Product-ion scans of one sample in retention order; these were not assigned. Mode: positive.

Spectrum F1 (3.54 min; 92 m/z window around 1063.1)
M/Z;RelativeIntensity
126.0521;275
138.0528;717
168.0612;518
186.0748;405
204.0830;1000
366.1403;237
877.9266;240
878.4348;321
1011.4781;191
1112.5179;231

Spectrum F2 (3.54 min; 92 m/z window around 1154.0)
M/Z;RelativeIntensity
138.0536;771
756.4807;598
1182.6294;835
1182.6796;771
1183.1372;907
1183.6410;589
1193.1249;842
1193.2046;592
1193.6139;1000
1194.1379;979

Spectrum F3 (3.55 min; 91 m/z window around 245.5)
M/Z;RelativeIntensity
223.0617;112
244.6572;1000
245.1577;217
258.1673;291
260.1936;78
267.0612;90
290.1777;101
371.2257;142
389.2370;138
402.2422;89

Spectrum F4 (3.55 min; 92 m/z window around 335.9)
M/Z;RelativeIntensity
281.0486;802
282.0468;193
297.0787;562
299.0664;203
338.4731;1000
338.6163;883
338.7629;604
338.9014;231
351.2819;258
373.2658;149

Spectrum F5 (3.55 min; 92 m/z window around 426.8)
M/Z;RelativeIntensity
378.7386;228
389.2361;155
394.7158;820
394.8824;381
395.0518;353
395.2180;141
473.4577;1000
473.6594;497
473.8584;417
474.0628;218

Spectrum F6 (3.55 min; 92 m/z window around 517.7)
M/Z;RelativeIntensity
378.7369;114
441.7982;225
473.8622;126
474.0677;104
474.2521;220
488.3029;1000
489.3048;208
494.2258;193
515.3246;294
523.2436;313

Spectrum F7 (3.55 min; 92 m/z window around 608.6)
M/Z;RelativeIntensity
244.1628;141
378.7370;165
591.5718;856
591.8171;1000
592.0682;681
592.3151;117
592.3359;84
592.5811;99
749.4141;142
765.3392;76

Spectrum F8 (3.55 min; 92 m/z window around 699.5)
M/Z;RelativeIntensity
138.0520;1000
168.0627;674
186.0730;328
204.0823;957
670.3642;310
670.3884;318
699.4000;307
937.9471;293
938.4516;293
1121.0221;480

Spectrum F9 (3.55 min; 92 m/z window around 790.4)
M/Z;RelativeIntensity
126.0515;363
138.0526;584
168.0629;361
186.0737;303
204.0853;1000
366.1420;146
788.4153;155
938.4443;146
1193.5530;160
1194.0389;180

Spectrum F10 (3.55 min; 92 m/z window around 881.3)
M/Z;RelativeIntensity
126.0519;310
138.0523;731
168.0619;423
204.0834;1000
938.4709;375
938.9545;373
1010.9606;322
1039.9832;461
1193.5397;509
1194.5291;469

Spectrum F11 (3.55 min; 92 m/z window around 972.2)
M/Z;RelativeIntensity
126.0517;247
138.0526;461
168.0639;316
186.0738;348
204.0830;1000
1010.9543;284
1011.9655;269
1193.5336;275
1194.0366;317
1195.0261;225

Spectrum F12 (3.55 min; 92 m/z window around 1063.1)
M/Z;RelativeIntensity
126.0542;151
138.0518;504
168.0612;348
186.0731;244
204.0839;1000
366.1429;206
877.9205;144
878.9111;144
882.8859;155
937.9368;160

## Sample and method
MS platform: TripleTOF 6600
